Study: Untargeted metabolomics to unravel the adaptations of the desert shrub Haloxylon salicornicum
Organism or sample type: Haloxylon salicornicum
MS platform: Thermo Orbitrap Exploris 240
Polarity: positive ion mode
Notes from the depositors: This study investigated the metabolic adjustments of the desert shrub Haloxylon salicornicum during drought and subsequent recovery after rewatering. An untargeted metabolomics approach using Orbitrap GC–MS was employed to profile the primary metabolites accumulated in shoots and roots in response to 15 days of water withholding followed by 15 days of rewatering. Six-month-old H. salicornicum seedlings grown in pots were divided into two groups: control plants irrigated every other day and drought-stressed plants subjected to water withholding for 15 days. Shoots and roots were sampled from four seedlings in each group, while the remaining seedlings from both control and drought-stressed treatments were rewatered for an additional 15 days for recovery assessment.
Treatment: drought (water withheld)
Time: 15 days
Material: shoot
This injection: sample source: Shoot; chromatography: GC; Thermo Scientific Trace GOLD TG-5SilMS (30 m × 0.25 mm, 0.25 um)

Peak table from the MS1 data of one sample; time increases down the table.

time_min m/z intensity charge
22.02 73.023 9.8e6 -
22.02 217.072 6.7e7 -
22.02 203.092 1.1e7 -
22.02 92.057 9.7e6 -
22.03 59.031 7.2e7 -
22.03 167.056 7.3e7 -
22.03 81.034 6.7e7 -
22.03 53.039 1.9e7 -
22.03 101.042 1.3e7 -
22.03 46.015 1.0e7 -
22.03 89.042 3.5e7 -
22.03 131.034 2.2e7 -
22.03 361.147 1.6e7 -
22.04 163.061 9.7e6 -
22.04 189.076 5.4e7 -
22.04 61.011 6.1e7 -
22.04 81.034 6.2e7 -
22.04 291.127 2.2e7 -
22.04 148.065 1.7e7 -
22.04 152.023 9.4e6 -
22.04 46.995 3.2e7 -
22.04 58.023 1.8e7 -
22.05 59.031 7.0e7 -
22.05 69.034 2.4e7 -
22.05 61.011 6.3e7 -
22.05 231.087 1.6e7 1
22.05 43.000 3.4e7 -
22.05 305.142 2.9e7 -
22.05 317.142 1.6e7 -
22.05 361.147 1.5e7 -
22.05 59.031 6.5e7 -
22.05 345.137 2.6e7 -
22.05 169.034 1.6e7 -
22.06 204.100 5.7e7 -
22.06 284.126 1.0e7 -
22.08 91.057 3.2e7 -
22.08 91.057 3.0e7 -
22.08 59.031 1.4e7 -
22.09 59.031 1.3e7 -
22.09 75.044 1.6e7 -
22.19 284.126 1.8e7 1
22.29 75.044 1.2e7 -
22.30 45.016 1.3e7 -
22.30 59.031 9.8e6 -
22.30 75.044 1.6e7 -
22.31 189.076 2.4e7 -
22.31 191.092 2.4e7 1
22.31 129.073 2.1e7 -
22.31 59.031 1.1e7 -
22.31 157.068 1.1e7 -
22.31 103.058 9.8e6 -
22.31 217.108 6.7e7 1
22.31 129.037 4.5e7 -
22.31 147.066 4.1e7 -
22.31 292.134 3.0e7 1
22.31 74.046 2.3e7 -
22.31 151.024 1.7e7 -
22.31 150.045 1.3e7 -
22.31 143.052 1.2e7 -
22.31 169.068 3.5e7 1
22.31 243.123 2.0e7 1
22.31 437.203 1.8e7 1
22.31 217.072 1.6e7 -
22.31 242.097 1.6e7 -
22.31 319.158 1.0e7 1
22.31 361.169 6.3e7 1
22.31 91.057 2.8e7 1
22.31 271.118 1.7e7 1
22.31 117.037 1.3e7 1
22.31 45.016 1.7e7 -
22.31 75.044 1.5e7 1
22.31 151.042 1.0e7 -
22.32 314.137 2.3e7 1
22.32 74.050 1.5e7 -
22.32 167.056 1.3e7 -
22.33 45.016 1.1e7 1
22.42 55.054 1.2e7 -
22.43 56.062 1.4e7 -
22.44 41.039 3.5e7 1
22.44 83.086 2.1e7 -
22.44 56.062 1.5e7 1
22.44 111.117 9.4e6 -
22.44 55.054 5.2e7 1
22.44 85.101 4.8e7 1
22.44 69.070 4.1e7 1
22.44 97.101 2.2e7 1
22.44 67.054 1.8e7 1
22.44 70.078 1.4e7 1
22.44 43.054 6.0e7 1
22.44 56.062 1.4e7 1
22.45 43.054 5.8e7 -
22.45 67.054 1.1e7 -
22.46 232.119 6.3e7 1
22.46 74.046 1.1e7 -
22.59 45.016 9.8e6 -
22.60 89.042 1.2e7 -
22.61 59.031 1.3e7 -
22.61 89.042 2.1e7 1
22.61 160.079 1.8e7 -
22.61 151.042 1.3e7 -
22.61 105.073 1.2e7 -
22.61 45.016 1.7e7 -
22.61 59.031 1.5e7 -
22.61 331.158 1.0e7 1
22.61 129.037 3.8e7 1
22.61 117.037 3.0e7 1
22.61 103.058 1.4e7 -
22.61 218.109 1.3e7 -
22.61 169.068 5.5e7 -
22.61 147.066 5.5e7 -
22.61 243.123 3.4e7 -
22.61 191.092 3.3e7 1
22.61 91.057 3.2e7 -
22.61 74.046 2.8e7 1
22.61 143.053 1.5e7 -
22.61 319.158 1.3e7 1
22.61 189.076 3.6e7 -
22.61 271.118 2.9e7 1
22.61 150.045 1.7e7 1
22.61 129.073 2.1e7 1
22.61 151.024 1.9e7 -
22.61 167.056 1.8e7 -
22.61 59.031 1.4e7 -
22.62 117.073 1.1e7 -
22.62 437.203 1.0e7 1
22.62 45.016 1.4e7 -
22.63 75.044 1.3e7 -
22.71 223.079 2.3e7 1
22.75 217.108 5.3e7 1
22.80 193.068 3.0e7 1
22.84 75.044 1.2e7 -
22.84 192.097 2.9e7 -
22.84 259.118 1.3e7 -
22.84 193.105 3.2e7 1
22.84 59.031 1.2e7 -
22.85 45.016 1.7e7 -
22.85 89.042 2.0e7 1
22.85 151.024 1.9e7 -
22.85 105.073 1.2e7 1
22.85 160.079 3.5e7 1
22.85 103.057 1.5e7 1
22.86 59.031 1.6e7 1
22.86 143.052 1.4e7 -
22.86 151.042 1.2e7 -
22.86 147.066 4.7e7 -
22.86 189.076 3.8e7 -
22.86 191.092 3.2e7 -
22.86 129.073 2.5e7 -
22.86 89.042 2.3e7 -
22.86 167.056 1.6e7 -
22.86 75.026 4.2e7 -
22.86 117.037 3.9e7 -
22.86 271.118 2.6e7 1
22.86 150.045 1.5e7 1
22.86 91.057 3.4e7 -
22.86 157.068 9.8e6 -
22.86 305.142 9.6e6 1
22.86 243.123 2.7e7 -
22.86 75.044 2.1e7 -
22.86 129.037 4.0e7 1
22.86 74.046 2.8e7 -
22.86 59.031 1.6e7 -
22.86 331.158 1.5e7 1
22.87 75.044 1.5e7 -
22.87 45.016 1.5e7 -
22.88 45.016 1.4e7 -
22.88 243.087 9.8e6 1
22.88 280.105 3.3e7 1
22.88 245.103 2.6e7 1
22.88 230.116 1.0e7 1
22.88 324.131 3.1e7 1
22.88 368.176 1.2e7 1
22.88 45.016 1.4e7 -
22.93 204.100 6.4e7 1
22.93 45.016 1.0e7 -
22.93 210.095 1.1e7 1
22.96 45.016 1.1e7 -
22.97 223.079 1.5e7 1
22.97 267.123 1.3e7 1
22.97 193.068 1.2e7 1
22.97 169.068 3.6e7 1
22.97 243.123 2.3e7 -
22.97 45.016 1.4e7 -
22.97 75.044 1.2e7 -
22.97 361.169 4.8e7 1
22.97 271.118 1.6e7 1
22.97 217.071 1.6e7 -
22.97 370.181 3.3e7 1
22.97 179.052 2.6e7 1
23.02 361.169 2.8e7 1
23.02 204.100 3.2e7 1
23.03 45.016 9.8e6 -
23.03 191.092 1.7e7 1
23.03 318.150 2.1e7 1
23.03 461.180 1.5e7 1
23.03 315.103 1.0e7 -
23.04 357.114 9.9e6 1
23.04 299.072 1.8e7 1
23.12 43.054 3.3e7 -
23.12 56.062 1.1e7 -
23.13 41.039 3.2e7 -
23.13 56.062 1.4e7 -
23.13 69.070 4.2e7 1
23.13 83.086 2.1e7 1
23.13 111.117 1.0e7 1
23.13 43.055 6.1e7 1
23.13 55.054 5.4e7 1
23.13 85.101 5.0e7 1
23.13 97.101 2.3e7 -
23.13 67.054 1.8e7 1
23.13 56.062 1.5e7 1
23.13 70.078 1.4e7 -
23.13 43.054 5.9e7 1
23.14 43.054 5.3e7 -
23.14 56.062 1.0e7 -
23.22 45.016 1.2e7 -
23.22 355.122 3.7e7 -
23.22 75.044 1.2e7 -
23.22 223.079 1.9e7 1
23.22 217.071 1.9e7 1
23.22 45.016 1.4e7 -
23.22 74.050 1.1e7 -
23.23 243.123 1.7e7 1
23.23 129.073 1.2e7 1
23.23 356.123 1.1e7 -
23.23 147.066 2.6e7 -
23.23 217.108 3.7e7 -
23.23 169.068 2.9e7 1
23.23 271.118 1.3e7 1
23.23 91.057 1.8e7 1
23.23 74.046 1.7e7 -
23.23 129.037 2.2e7 1
23.23 191.092 1.4e7 -
23.23 361.169 5.2e7 1
23.23 89.042 9.7e6 1
23.23 117.037 1.8e7 1
23.24 189.076 1.7e7 -
23.24 160.079 1.1e7 1
23.24 205.100 1.0e7 -
23.24 75.026 2.7e7 -
23.46 243.123 1.0e7 -
23.46 361.169 2.3e7 1
23.46 169.068 2.0e7 1
23.46 191.092 2.4e7 1
23.51 223.079 9.9e6 -
23.56 75.026 3.0e7 -
23.56 45.016 1.3e7 -
23.56 75.026 3.4e7 -
23.56 75.044 1.2e7 -
23.56 222.107 2.7e7 -
23.56 342.132 1.6e7 1
23.56 192.060 1.5e7 -
23.57 243.123 2.1e7 1
23.57 205.100 1.6e7 -
23.57 59.031 1.0e7 -
23.57 169.068 4.1e7 -
23.57 147.066 3.4e7 -
23.57 75.026 3.4e7 -
23.57 223.115 1.9e7 -
23.57 361.169 7.4e7 1
23.57 189.076 2.7e7 1
23.57 91.057 2.3e7 1
23.57 117.037 1.9e7 -
23.57 271.118 1.7e7 1
23.57 45.016 1.6e7 -
23.57 167.056 1.2e7 -
23.57 217.108 5.5e7 1
23.57 74.046 2.2e7 -
23.57 267.123 1.7e7 1
23.57 151.024 1.4e7 -
23.57 373.132 1.0e7 1
23.57 75.044 1.4e7 1
23.57 150.044 1.2e7 -
23.57 143.052 1.2e7 -
23.57 89.042 1.1e7 -
23.57 129.073 1.7e7 -
23.57 160.079 1.0e7 1
23.57 129.037 2.9e7 -
23.58 59.031 9.7e6 -
23.59 45.016 1.2e7 -
23.59 223.079 4.0e7 1
23.60 384.161 1.1e7 1
23.79 361.169 1.2e7 -
23.79 43.054 1.1e7 -
23.80 41.039 1.6e7 -
23.81 43.054 3.7e7 -
23.81 43.054 4.8e7 1
23.81 55.054 4.4e7 1
23.81 41.039 2.9e7 1
23.81 97.101 2.0e7 1
23.81 83.086 1.8e7 1
23.81 70.078 1.1e7 -
23.81 69.070 3.5e7 1
23.82 85.101 4.1e7 1
23.82 67.054 1.4e7 1
23.82 56.062 1.3e7 1
23.82 56.062 1.2e7 1
23.82 70.078 9.5e6 -
23.86 169.068 1.5e7 1
23.86 315.103 1.1e7 1
23.94 204.100 4.2e7 1
24.02 315.103 3.5e7 1
24.02 271.118 3.3e7 1
24.02 299.072 1.8e7 -
24.02 169.068 1.9e7 -
24.02 361.169 1.6e7 1
24.02 74.046 1.1e7 -
24.02 243.124 1.0e7 1
24.02 217.108 3.2e7 1
24.02 149.045 6.1e7 -
24.02 129.037 1.5e7 1
24.02 147.066 1.6e7 -
24.03 91.057 1.2e7 -
24.09 199.042 2.6e7 1
24.09 271.118 1.9e7 1
24.09 191.092 1.7e7 1
24.09 103.058 9.5e6 -
24.09 204.100 3.3e7 1
24.28 105.070 2.0e7 1
24.28 119.049 2.0e7 1
24.28 193.105 1.1e7 1
24.29 174.113 2.6e7 -
24.34 297.134 1.0e7 -
24.42 361.169 1.1e7 1
24.47 43.054 3.3e7 -
24.47 327.145 2.6e7 1
24.47 67.054 1.0e7 -
24.47 56.062 1.0e7 1
24.47 43.054 4.3e7 1
24.47 97.101 1.8e7 1
24.48 71.086 7.2e7 1
24.48 204.100 4.3e7 1
24.48 55.054 4.0e7 -
24.48 69.070 3.2e7 1
24.48 41.039 2.4e7 -
24.48 83.086 1.7e7 1
24.48 67.054 1.4e7 1
24.48 70.078 1.1e7 -
24.48 43.055 4.4e7 1
24.48 85.101 3.6e7 1
24.48 56.062 1.1e7 1
24.48 191.092 1.1e7 -
24.49 149.045 5.6e7 -
24.49 217.108 1.9e7 1
24.49 147.066 1.4e7 -
24.49 315.103 5.1e7 1
24.49 387.143 1.4e7 1
24.49 129.037 1.3e7 1
24.49 271.119 4.4e7 -
24.49 299.072 2.2e7 1
24.49 74.046 1.0e7 1
24.49 243.124 1.2e7 1
24.49 69.070 9.5e6 -
24.50 169.068 1.3e7 -
24.50 361.169 1.4e7 -
24.51 426.208 9.6e6 1
24.71 169.068 9.5e6 1
24.71 361.169 1.3e7 1
24.88 131.049 1.5e7 1
24.88 235.115 1.6e7 -
24.92 297.134 9.7e6 1
24.97 75.026 3.8e7 -
24.98 75.044 1.5e7 -
24.98 45.016 2.4e7 -
24.99 75.044 3.7e7 -
24.99 75.026 6.5e7 1
24.99 91.057 5.8e7 -
25.00 91.057 7.0e7 -
25.00 217.071 3.6e7 -
25.00 61.011 2.4e7 -
25.00 331.158 2.0e7 -
25.00 89.042 1.8e7 -
25.00 271.118 7.3e7 -
25.00 81.034 2.2e7 -
25.00 143.052 2.0e7 1
25.00 363.167 2.0e7 -
25.00 236.050 1.8e7 -
25.00 157.068 1.7e7 -
25.00 117.037 2.8e7 -
25.00 189.076 1.8e7 -
25.00 153.073 1.7e7 -
25.00 77.005 9.6e6 -
25.00 109.028 9.5e6 -
25.00 74.046 6.6e7 -
25.00 129.073 4.8e7 -
25.00 59.031 3.2e7 -
25.00 265.053 3.0e7 1
25.00 103.058 2.2e7 -
25.00 151.042 2.2e7 -
25.00 193.032 2.1e7 -
25.00 241.108 1.1e7 1
25.00 45.016 6.6e7 -
25.00 37.455 3.4e7 -
25.00 249.022 2.0e7 -
25.00 319.158 1.5e7 -
25.00 131.034 1.2e7 -
25.00 183.047 1.1e7 -
25.00 43.000 1.0e7 -
25.00 264.045 6.0e7 -
25.00 151.024 3.5e7 -
